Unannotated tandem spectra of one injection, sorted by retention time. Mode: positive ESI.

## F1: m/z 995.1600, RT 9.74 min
158.9596; 5
226.9517; 12
337.1065; 8
430.9085; 4
952.1423; 3
959.6445; 8
960.1580; 14
960.6649; 100
960.9858; 4
961.1683; 98
961.3549; 4
961.4982; 4
961.6631; 74
962.1655; 30

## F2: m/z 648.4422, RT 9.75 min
81.0308; 1
117.0906; 1
186.1236; 1
247.8300; 1
267.1785; 1
337.1045; 2
351.2228; 1
389.2492; 1
447.2936; 1
496.3261; 1
505.3344; 1
646.4445; 1
646.7958; 1
648.4424; 100

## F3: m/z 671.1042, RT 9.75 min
158.9625; 3
226.9509; 3
647.4353; 7
647.7726; 7
648.1063; 100
648.3661; 3
648.4426; 97
648.7787; 52
649.1130; 30
649.4454; 8
649.7859; 4
669.4341; 8

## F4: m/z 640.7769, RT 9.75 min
247.8317; 15
248.1600; 20
267.1797; 24
313.2022; 11
331.2106; 13
351.2223; 12
409.2660; 16
438.2914; 17
467.3071; 18
505.3305; 13
638.0952; 100
638.4246; 83
638.7643; 51
639.0958; 24

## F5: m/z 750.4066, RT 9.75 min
226.9495; 8
333.0579; 4
631.4283; 4
653.3180; 4
693.3521; 8
694.3557; 9
695.3501; 8
696.3518; 4
709.3764; 100
710.3814; 43
711.3800; 52
712.3773; 21
747.4838; 5
748.4803; 4

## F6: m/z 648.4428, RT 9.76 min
99.0807; 1
117.0905; 1
175.1332; 1
186.1237; 1
215.1468; 1
247.8298; 1
267.1776; 1
337.1044; 2
409.2636; 1
447.2935; 1
563.3742; 1
646.4490; 1
646.7924; 1
648.4433; 100

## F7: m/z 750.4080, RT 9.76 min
226.9503; 13
317.0323; 4
505.1968; 5
632.4182; 4
693.3531; 12
694.3546; 8
695.3581; 5
709.3802; 100
710.3855; 43
711.3253; 5
711.3798; 45
712.3864; 19
713.3855; 5
748.4841; 6

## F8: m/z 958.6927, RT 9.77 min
226.9507; 50
389.2500; 25
447.2925; 26
505.3322; 34
563.3782; 33
621.4200; 50
679.4667; 37
737.5042; 35
795.5432; 44
796.5562; 22
937.1339; 17
938.1432; 19
957.1573; 25
958.6927; 100

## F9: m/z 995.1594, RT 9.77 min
226.9500; 7
337.1037; 7
685.4448; 3
959.6487; 12
960.1544; 9
960.5586; 6
960.6684; 100
961.1671; 100
961.6670; 49
962.1702; 33
962.6887; 10
963.1677; 4
991.1722; 3

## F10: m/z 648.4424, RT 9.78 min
117.0903; 1
186.1275; 1
247.8312; 1
267.1740; 1
337.1047; 1
438.2857; 1
447.2959; 1
467.8122; 1
505.3365; 1
563.3762; 1
646.4497; 1
646.7878; 1
648.4432; 100

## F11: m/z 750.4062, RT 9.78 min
226.9440; 7
331.1456; 9
648.1001; 4
648.7786; 4
653.3239; 3
693.3666; 11
695.3496; 7
709.3794; 100
710.3829; 54
711.3073; 5
711.3823; 60
712.3864; 17
747.4733; 4
748.5319; 5

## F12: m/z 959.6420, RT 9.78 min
226.9526; 7
389.2614; 5
447.2979; 7
505.3339; 9
563.3775; 6
621.4142; 7
679.4553; 9
737.5076; 12
795.5472; 5
911.6263; 5
936.6373; 7
957.1751; 6
957.6773; 8
959.6454; 100

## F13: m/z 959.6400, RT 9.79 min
117.0890; 5
331.2102; 5
389.2529; 5
505.3341; 6
563.3727; 6
621.4201; 8
679.4614; 5
737.4973; 7
853.5875; 6
937.1413; 6
937.6388; 7
957.1696; 13
957.6708; 11
959.6453; 100

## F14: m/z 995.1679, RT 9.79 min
158.9654; 4
226.9509; 14
337.1037; 9
959.5801; 5
959.6342; 14
960.1504; 9
960.6687; 96
961.1719; 100
961.3273; 3
961.6713; 59
962.1761; 27
962.6752; 5
990.6684; 3
995.1603; 8

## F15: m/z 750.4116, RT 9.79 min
218.9200; 4
226.9494; 8
365.1424; 4
648.1055; 4
653.3188; 3
693.3483; 15
695.3456; 5
709.3790; 100
710.3820; 39
711.3800; 51
712.3825; 14
713.3891; 7
747.4807; 6
748.4838; 5

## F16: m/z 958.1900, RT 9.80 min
87.0444; 19
226.9556; 30
447.2942; 29
505.3297; 29
563.3755; 42
621.4180; 28
679.4645; 35
737.4995; 23
795.5445; 24
853.5849; 27
936.6231; 30
937.1348; 26
937.6235; 27
958.1847; 100

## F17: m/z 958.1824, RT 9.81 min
226.9507; 23
447.2963; 24
563.3783; 34
621.4155; 16
679.4590; 28
737.5030; 20
796.5443; 18
853.5880; 14
936.6345; 33
937.1470; 38
937.6396; 25
938.1428; 14
938.6597; 14
958.1911; 100

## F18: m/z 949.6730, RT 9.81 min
117.0902; 50
226.9518; 49
244.1640; 37
273.1870; 32
302.2071; 32
389.2603; 31
447.2985; 35
563.3744; 44
621.4224; 33
737.5112; 44
853.5903; 29
945.6537; 68
946.1434; 100
946.6446; 62

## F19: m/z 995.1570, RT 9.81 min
158.9620; 5
226.9511; 27
337.1046; 5
959.6471; 23
960.1389; 19
960.6679; 100
961.1689; 84
961.6708; 67
962.1790; 22
962.6786; 7
990.7033; 5
991.1562; 4
995.1555; 4

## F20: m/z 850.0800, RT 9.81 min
118.0696; 7
158.9643; 15
216.9171; 10
226.9493; 33
369.2081; 7
631.4023; 8
783.8730; 8
806.5242; 8
826.5689; 16
827.0878; 16
827.5850; 9
846.5889; 9
847.6058; 12
850.0809; 100

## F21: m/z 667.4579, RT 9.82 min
158.9639; 9
226.9515; 33
362.9258; 14
430.9096; 4
647.4330; 4
648.1080; 100
648.4453; 78
648.7799; 38
649.1104; 20
649.4274; 3
649.7847; 4
664.4689; 3
667.4578; 36

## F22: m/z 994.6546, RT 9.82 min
226.9468; 8
337.1034; 9
959.6415; 23
960.1422; 28
960.6640; 100
961.0729; 6
961.1719; 90
961.6752; 47
962.1600; 14
962.6595; 10
963.1909; 5
990.1899; 13
990.6882; 14
994.6499; 7

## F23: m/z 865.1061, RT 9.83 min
87.0434; 8
158.9649; 18
226.9510; 32
362.9268; 16
841.5754; 8
841.9314; 16
842.2586; 11
860.9274; 16
861.2598; 16
861.5941; 14
861.9185; 7
862.6039; 8
863.5825; 15
865.1062; 100

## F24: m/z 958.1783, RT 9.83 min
87.0466; 20
226.9486; 37
447.2932; 21
505.3348; 19
621.4155; 38
679.4646; 26
737.4921; 24
853.5835; 32
908.1215; 20
911.6381; 18
936.6447; 69
937.1365; 93
937.6440; 39
958.1796; 100

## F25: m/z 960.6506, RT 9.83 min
117.0904; 1
226.9509; 1
563.3699; 1
737.5059; 1
795.5403; 1
936.6382; 2
937.1404; 2
937.6404; 1
957.1629; 2
957.6626; 2
958.1838; 4
958.6910; 4
960.6636; 100

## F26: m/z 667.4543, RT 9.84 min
101.0660; 4
135.0035; 3
158.9607; 7
226.9521; 32
362.9223; 16
430.9142; 6
647.4275; 10
647.7471; 8
648.1092; 100
648.4400; 96
648.5223; 3
648.7789; 36
649.1175; 16
667.4529; 56

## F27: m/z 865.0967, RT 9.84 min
158.9651; 12
218.9195; 8
226.9493; 47
362.9299; 9
648.4362; 8
649.1200; 7
783.5291; 8
841.9110; 13
846.5898; 8
860.5598; 8
860.9219; 20
861.2529; 24
862.1237; 16
865.1002; 100

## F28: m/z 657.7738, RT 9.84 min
158.9645; 26
184.8883; 42
216.9262; 31
252.8926; 19
271.1516; 19
286.9942; 26
320.8636; 34
362.9231; 20
380.2482; 26
420.8852; 31
589.4420; 20
654.4219; 29
654.7780; 29
657.7745; 100

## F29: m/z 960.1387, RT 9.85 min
226.9489; 3
447.2883; 2
505.3259; 2
621.4222; 2
737.5015; 4
853.5928; 2
936.6414; 7
937.1393; 8
937.6308; 4
938.1277; 2
957.1602; 7
957.6595; 8
958.1850; 10
960.1396; 100

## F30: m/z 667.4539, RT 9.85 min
117.0915; 4
158.9628; 12
226.9506; 32
311.2897; 4
362.9228; 14
647.4288; 5
647.7491; 5
648.1078; 71
648.2316; 4
648.4432; 67
648.7753; 43
649.1100; 10
649.4451; 4
667.4564; 100

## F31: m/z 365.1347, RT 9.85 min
90.9757; 14
91.9819; 1
158.9639; 7
161.0199; 1
184.8921; 1
226.9492; 9
227.9541; 1
243.1002; 1
252.8746; 2
309.1403; 1
363.1483; 1
363.1718; 1
363.2416; 2
365.1343; 100

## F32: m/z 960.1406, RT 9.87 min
87.0439; 6
158.9649; 3
226.9512; 6
795.5372; 4
913.6304; 5
936.6398; 15
937.1349; 10
937.6453; 5
938.1466; 3
957.1600; 4
957.6672; 9
958.1768; 10
958.3385; 3
960.1437; 100

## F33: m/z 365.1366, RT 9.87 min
90.9767; 11
158.9649; 12
159.9647; 1
162.9859; 1
185.8880; 1
226.9503; 11
227.9556; 2
243.1084; 1
252.8839; 1
272.9108; 1
320.8681; 1
325.6767; 1
363.2489; 1
365.1347; 100

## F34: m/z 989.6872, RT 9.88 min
158.9636; 2
226.9515; 16
362.9222; 3
737.4998; 3
908.6363; 2
959.6400; 13
960.1312; 9
960.6649; 19
961.1774; 11
961.6874; 6
986.7281; 4
987.1988; 6
987.7089; 4
989.6854; 100

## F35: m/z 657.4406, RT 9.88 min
90.9765; 22
158.9626; 13
226.9498; 11
291.2315; 9
313.1972; 18
389.2591; 10
642.4500; 14
653.7719; 21
654.1159; 12
654.4200; 18
655.3722; 14
655.4347; 10
655.7773; 11
657.4421; 100

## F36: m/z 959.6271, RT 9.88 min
158.9601; 31
226.9516; 66
362.9247; 29
447.3009; 29
563.3766; 31
621.4077; 27
679.4619; 22
936.6407; 100
937.1369; 74
937.6426; 63
938.1428; 41
957.0012; 28
957.1662; 56
957.6680; 61

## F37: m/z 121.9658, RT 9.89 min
103.9505; 3
121.9652; 100

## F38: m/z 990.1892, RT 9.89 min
226.9490; 5
362.9235; 2
959.6320; 5
960.1384; 8
960.6596; 13
961.1679; 11
961.6641; 4
962.1725; 2
986.7029; 2
987.1966; 3
987.7072; 4
988.1407; 2
988.6761; 27
990.1859; 100

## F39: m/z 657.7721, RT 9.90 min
99.0826; 12
158.9683; 7
226.9505; 13
228.1470; 5
352.8963; 7
362.9236; 5
389.2459; 6
420.8829; 7
429.2911; 5
447.2915; 9
496.3359; 8
642.7824; 5
654.4189; 7
657.7744; 100

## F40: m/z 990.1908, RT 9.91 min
158.9649; 3
226.9503; 7
430.9301; 2
795.5454; 2
959.6419; 2
960.1347; 2
960.6605; 6
961.1642; 6
961.6786; 2
987.1884; 2
987.7131; 3
988.2163; 2
988.6778; 23
990.1919; 100

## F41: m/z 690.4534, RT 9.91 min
158.9653; 5
216.9232; 5
226.9546; 12
307.9504; 6
666.7826; 22
667.1163; 11
667.4568; 99
667.7912; 100
668.1240; 40
668.4587; 28
668.7888; 12
686.7926; 6
687.4443; 11
688.6168; 8

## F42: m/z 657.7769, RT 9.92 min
81.0320; 8
115.0756; 6
184.8922; 6
186.1258; 7
216.9242; 10
226.9527; 11
320.8672; 5
342.2198; 9
389.2522; 6
408.2618; 6
409.7710; 6
496.3287; 8
654.4253; 7
657.7748; 100

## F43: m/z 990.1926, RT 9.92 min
158.9643; 2
226.9501; 5
362.9241; 1
430.9099; 2
959.6462; 2
960.1461; 2
960.6578; 2
961.1822; 1
961.6786; 2
987.2065; 4
987.7194; 4
988.2057; 2
988.6738; 23
990.1925; 100

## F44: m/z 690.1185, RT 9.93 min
216.9189; 5
226.9515; 9
648.4574; 5
666.7762; 16
667.1122; 22
667.4548; 100
667.7921; 85
668.1292; 60
668.4036; 5
668.4649; 20
668.7956; 18
686.4604; 13
686.8019; 7
687.4538; 7

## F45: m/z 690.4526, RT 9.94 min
158.9682; 4
216.9234; 6
226.9518; 7
666.7810; 12
667.1160; 19
667.4577; 100
667.7927; 94
668.1246; 76
668.4606; 33
668.7944; 10
669.1577; 6
686.4451; 6
687.1327; 4
688.6275; 5

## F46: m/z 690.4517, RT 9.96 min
226.9491; 5
243.9368; 4
430.9105; 4
666.7914; 13
667.1197; 14
667.4568; 100
667.7171; 3
667.7909; 100
668.1248; 57
668.4625; 30
668.7834; 14
669.1299; 7
687.1294; 4
687.4583; 6

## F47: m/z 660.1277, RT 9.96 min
81.0308; 15
117.0906; 21
226.9505; 18
247.8340; 19
248.1575; 15
267.1763; 19
371.2451; 14
438.2896; 15
467.3143; 27
496.3348; 15
657.4377; 95
657.7715; 100
658.1077; 76
658.4407; 41

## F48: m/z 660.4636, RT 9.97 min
117.0894; 26
226.9512; 16
247.8302; 17
389.2470; 25
409.2645; 25
438.2833; 16
447.2911; 19
467.3103; 21
496.3256; 22
563.3786; 17
657.4383; 100
657.7714; 79
658.1008; 43
658.4487; 37

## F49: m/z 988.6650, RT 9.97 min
226.9492; 7
389.2555; 4
505.3377; 6
563.3792; 5
621.4020; 5
679.4528; 4
795.5443; 6
853.5925; 4
959.6537; 4
965.6576; 6
966.1530; 7
986.1783; 7
986.6863; 7
988.6651; 100

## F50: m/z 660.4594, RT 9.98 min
117.0900; 23
226.9495; 17
247.8315; 36
248.1638; 32
389.2442; 21
409.2672; 17
438.2901; 31
447.2911; 34
467.3089; 34
496.3294; 19
496.8285; 24
657.4350; 100
657.7746; 81
658.1091; 67

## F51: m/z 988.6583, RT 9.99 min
158.9635; 4
226.9503; 13
505.3322; 5
563.3774; 4
679.4442; 5
737.4995; 4
738.5069; 4
796.5503; 4
912.6344; 4
965.6631; 7
966.6537; 5
969.6713; 4
986.6708; 5
988.6593; 100

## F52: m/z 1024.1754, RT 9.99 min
158.9633; 5
226.9488; 25
362.9317; 6
365.1363; 7
430.9102; 5
783.8474; 5
988.6578; 18
989.1578; 31
989.6878; 67
990.1899; 100
990.6841; 46
991.1868; 27
991.6870; 8
1024.1763; 7

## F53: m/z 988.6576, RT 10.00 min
87.0447; 3
158.9635; 3
226.9491; 8
447.2968; 4
679.4634; 4
737.4908; 4
853.5814; 4
911.6288; 3
912.6286; 3
965.6318; 5
966.1566; 9
966.6584; 4
986.6829; 7
988.6590; 100

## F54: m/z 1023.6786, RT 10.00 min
158.9649; 6
226.9497; 15
362.9264; 5
515.8876; 4
988.6616; 22
989.1658; 19
989.6818; 100
990.0697; 5
990.1849; 82
990.6824; 39
991.1889; 21
991.6953; 10
1020.2233; 5
1023.6688; 5

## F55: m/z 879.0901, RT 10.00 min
226.9514; 19
242.9232; 8
430.9117; 8
667.4524; 12
743.5959; 6
821.5372; 6
855.5911; 8
856.1051; 9
860.9479; 6
861.3050; 7
876.1051; 7
876.6293; 9
877.1308; 6
879.0947; 100

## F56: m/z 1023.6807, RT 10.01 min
216.9187; 4
226.9507; 27
227.9581; 5
362.9158; 5
365.1348; 7
988.6721; 21
989.1628; 32
989.6826; 100
990.0001; 5
990.1974; 55
990.6892; 56
991.1934; 21
991.6928; 7
992.2184; 4

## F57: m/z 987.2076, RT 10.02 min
87.0428; 40
99.0825; 29
226.9528; 97
447.2906; 34
563.3790; 45
621.4221; 31
679.4612; 31
737.5046; 27
795.5312; 32
853.5837; 36
965.6531; 51
966.1612; 86
966.6680; 46
987.2107; 100

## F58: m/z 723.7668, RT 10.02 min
216.9212; 15
226.9460; 14
582.5292; 7
667.1057; 12
667.4553; 85
667.7905; 100
668.0478; 11
668.1247; 50
668.8054; 18
685.4359; 42
686.4421; 11
720.1443; 10
720.4755; 8
721.4928; 7

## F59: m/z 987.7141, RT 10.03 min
87.0432; 19
226.9483; 39
389.2490; 21
679.4702; 25
737.5013; 34
795.5470; 18
853.5854; 23
854.5881; 18
911.6244; 22
965.6667; 65
966.1523; 49
966.6626; 48
986.1820; 49
987.7075; 100

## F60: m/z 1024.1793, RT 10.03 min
226.9543; 20
243.9426; 5
365.1388; 6
988.6561; 31
989.1690; 31
989.4987; 5
989.6924; 85
990.1888; 100
990.6844; 53
991.1859; 29
991.7013; 7
992.1848; 5
1000.6820; 5
1024.1826; 9

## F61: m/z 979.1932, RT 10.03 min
101.0985; 34
117.0889; 47
226.9511; 100
244.1620; 43
362.9241; 25
505.3398; 35
621.4150; 30
679.4553; 51
737.5043; 30
853.5797; 37
969.6605; 31
975.1677; 44
975.6630; 47
976.1711; 24

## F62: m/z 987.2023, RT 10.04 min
87.0444; 14
226.9495; 42
273.1943; 13
362.9212; 12
505.3348; 13
622.4180; 15
679.4598; 21
737.4957; 14
795.5457; 29
853.5768; 12
965.6633; 43
966.1580; 57
966.6619; 31
987.2041; 100

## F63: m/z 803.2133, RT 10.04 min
158.9615; 30
226.9500; 100
362.9196; 19
430.9141; 21
498.8991; 30
667.7819; 10
668.4521; 9
783.5388; 29
783.8735; 65
784.2028; 40
784.5521; 28
784.8870; 14
801.4878; 9
803.2123; 52

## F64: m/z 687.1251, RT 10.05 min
226.9504; 4
666.7729; 9
667.0984; 7
667.4562; 100
667.7892; 98
668.1259; 52
668.4590; 28
668.7894; 14
684.4434; 4
685.4366; 20

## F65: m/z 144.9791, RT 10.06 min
121.9660; 100
123.9654; 3
131.9619; 11
144.9819; 24

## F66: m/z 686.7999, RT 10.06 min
226.9551; 3
666.7789; 6
667.1000; 8
667.4554; 98
667.7910; 100
668.0505; 3
668.1255; 59
668.4568; 25
668.7940; 5
669.1212; 4
686.8032; 29

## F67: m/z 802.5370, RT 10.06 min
87.0428; 11
90.9758; 11
158.9619; 24
200.9489; 10
226.9517; 56
362.9258; 27
430.9185; 14
498.8976; 10
566.8961; 14
783.5342; 45
783.8755; 36
784.2196; 35
784.5439; 15
802.5448; 100

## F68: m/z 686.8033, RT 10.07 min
157.1246; 4
158.9653; 4
226.9525; 4
379.9169; 3
666.7748; 5
667.1150; 9
667.4594; 95
667.7106; 3
667.7921; 100
668.1252; 61
668.4582; 23
668.7877; 7
683.4412; 4
686.8051; 44

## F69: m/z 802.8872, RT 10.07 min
158.9644; 19
226.9520; 56
362.9280; 16
430.9125; 22
498.9015; 16
667.7886; 9
783.5439; 42
783.8772; 50
784.2070; 24
784.5428; 7
799.5231; 6
800.5599; 12
800.8868; 7
802.8815; 100

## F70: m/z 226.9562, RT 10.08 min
90.9768; 100
158.9646; 29
226.9529; 4

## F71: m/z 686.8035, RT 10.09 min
226.9531; 8
248.1667; 3
666.7632; 6
667.4542; 87
667.7900; 100
668.1250; 52
668.4582; 14
668.7917; 12
684.4428; 5
686.8027; 80

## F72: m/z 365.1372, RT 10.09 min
90.9768; 10
91.9820; 1
101.0720; 1
126.1397; 1
158.9631; 9
159.9655; 1
226.9495; 11
228.9631; 1
243.0971; 3
261.1133; 1
307.1941; 1
348.1484; 1
363.2412; 1
365.1354; 100

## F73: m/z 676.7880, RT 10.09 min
200.9549; 13
226.9503; 15
337.1040; 52
365.1371; 87
366.1371; 21
404.9174; 7
409.2745; 10
577.2851; 6
631.4008; 18
641.4396; 8
668.7830; 6
673.1177; 7
673.4728; 6
676.7911; 100

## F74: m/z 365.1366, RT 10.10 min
90.9762; 9
91.0328; 1
139.0448; 1
158.9635; 10
161.0176; 1
226.9531; 15
227.9676; 1
243.0916; 1
252.8687; 1
296.9379; 1
320.8584; 1
354.0787; 1
363.2432; 1
365.1353; 100

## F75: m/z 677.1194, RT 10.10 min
90.9767; 8
117.0903; 8
158.9641; 10
200.9511; 7
226.9450; 10
337.1041; 33
345.2404; 11
365.1359; 100
366.1353; 10
380.2443; 8
631.3937; 9
661.4604; 9
675.4544; 13
677.1230; 89

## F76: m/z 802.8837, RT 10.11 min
158.9653; 19
226.9520; 78
362.9225; 11
430.9104; 33
498.9059; 10
667.4651; 10
702.8649; 7
783.5391; 22
783.8748; 29
784.2062; 38
784.5352; 11
799.2061; 10
800.8926; 8
802.8841; 100

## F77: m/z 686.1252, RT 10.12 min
81.0308; 7
117.0912; 5
158.9668; 7
233.1725; 6
362.9259; 8
666.7606; 5
667.4556; 77
667.7007; 5
667.7914; 62
668.1240; 30
668.4542; 17
668.7919; 8
683.9460; 6
686.1282; 100

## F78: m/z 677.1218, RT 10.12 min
87.0437; 6
90.9778; 8
226.9509; 23
337.1034; 41
341.2091; 5
365.1361; 100
366.1376; 22
387.2422; 7
417.2623; 9
438.2901; 7
447.2876; 7
631.3980; 8
675.4448; 21
677.1212; 95

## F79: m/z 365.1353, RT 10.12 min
90.9764; 19
135.9939; 1
158.9624; 9
185.8608; 1
226.9489; 13
227.9564; 1
228.9593; 1
243.1004; 2
298.9696; 1
319.1116; 1
359.2717; 1
363.1424; 1
363.2356; 2
365.1347; 100

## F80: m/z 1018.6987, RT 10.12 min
226.9512; 8
362.9256; 6
430.9144; 4
988.6619; 13
989.1615; 11
989.6787; 25
990.1883; 19
990.6879; 14
995.1680; 4
1000.8828; 4
1015.6962; 4
1016.2087; 4
1016.7200; 4
1018.6958; 100

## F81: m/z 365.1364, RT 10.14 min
90.9753; 10
99.9590; 1
158.9624; 12
163.0752; 1
173.1188; 1
178.9326; 1
184.8824; 1
226.9498; 17
227.9563; 1
252.8666; 1
318.2464; 1
343.7009; 1
363.2411; 1
365.1352; 100

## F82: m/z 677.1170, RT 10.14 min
226.9502; 16
247.8227; 7
258.1714; 5
313.1991; 7
337.1060; 31
365.1363; 57
366.1328; 9
389.2459; 7
437.2775; 7
525.3506; 5
617.9238; 5
631.4008; 7
675.4575; 14
677.1166; 100

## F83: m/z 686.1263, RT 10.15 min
117.0899; 4
226.9460; 4
387.2148; 4
429.2766; 5
447.2948; 4
621.4209; 4
667.4570; 24
667.6918; 3
667.7965; 17
668.1190; 16
679.4712; 10
683.4529; 5
684.4936; 4
686.1263; 100

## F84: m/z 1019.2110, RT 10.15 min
200.9521; 2
226.9488; 13
982.6912; 3
989.6847; 5
990.1876; 11
990.6895; 3
995.2054; 3
1015.7047; 3
1016.2393; 3
1016.7301; 2
1017.1948; 3
1017.5095; 2
1017.6928; 45
1019.2095; 100

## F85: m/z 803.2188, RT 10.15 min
158.9648; 21
226.9509; 67
362.9233; 10
430.9144; 16
498.8978; 14
566.8775; 8
783.5440; 21
783.8719; 27
784.2074; 13
784.2537; 6
800.5313; 7
800.9069; 7
801.5727; 6
803.2141; 100

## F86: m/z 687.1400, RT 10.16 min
87.0428; 1
226.9515; 2
331.2220; 1
496.3363; 1
667.4607; 2
667.7936; 4
668.1255; 3
668.4470; 1
679.8193; 1
684.4481; 1
684.8130; 1
685.1546; 2
685.4409; 8
687.1411; 100

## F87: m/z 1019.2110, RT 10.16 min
117.0928; 2
158.9609; 3
216.9221; 3
226.9562; 8
336.9308; 2
362.9202; 2
989.1911; 3
989.6887; 7
990.2005; 5
990.6827; 2
1015.2069; 2
1017.3840; 3
1017.6916; 46
1019.2133; 100

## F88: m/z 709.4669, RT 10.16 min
90.9757; 7
365.1363; 28
366.1479; 8
686.1345; 16
686.4710; 27
686.8061; 100
687.1434; 86
687.4719; 75
687.7571; 11
687.8085; 38
688.1519; 9
705.8021; 10
706.4821; 12
707.4750; 8

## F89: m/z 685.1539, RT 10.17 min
117.0924; 55
157.1046; 54
226.9493; 54
267.1820; 42
305.8733; 43
390.2690; 42
447.2950; 66
467.8127; 67
603.4124; 66
667.4545; 80
667.7849; 100
679.4691; 54
683.4382; 63
685.1493; 52

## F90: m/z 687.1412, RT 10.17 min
186.1236; 1
226.9492; 1
305.8757; 1
325.2157; 1
389.2545; 1
409.2648; 1
438.2931; 1
667.4561; 2
667.7949; 2
668.1382; 1
685.1552; 1
685.3727; 1
685.4431; 6
687.1404; 100

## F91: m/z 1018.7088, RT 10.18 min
87.0452; 2
158.9655; 2
226.9564; 6
336.9227; 2
988.7060; 2
990.1945; 2
990.6998; 2
995.1819; 2
1015.7120; 3
1016.2129; 2
1016.4265; 2
1016.7380; 4
1017.1989; 3
1018.7077; 100

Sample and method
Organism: Homo sapiens
Acquired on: maXis
Material: feces
Title: Danone fermentation study
MassIVE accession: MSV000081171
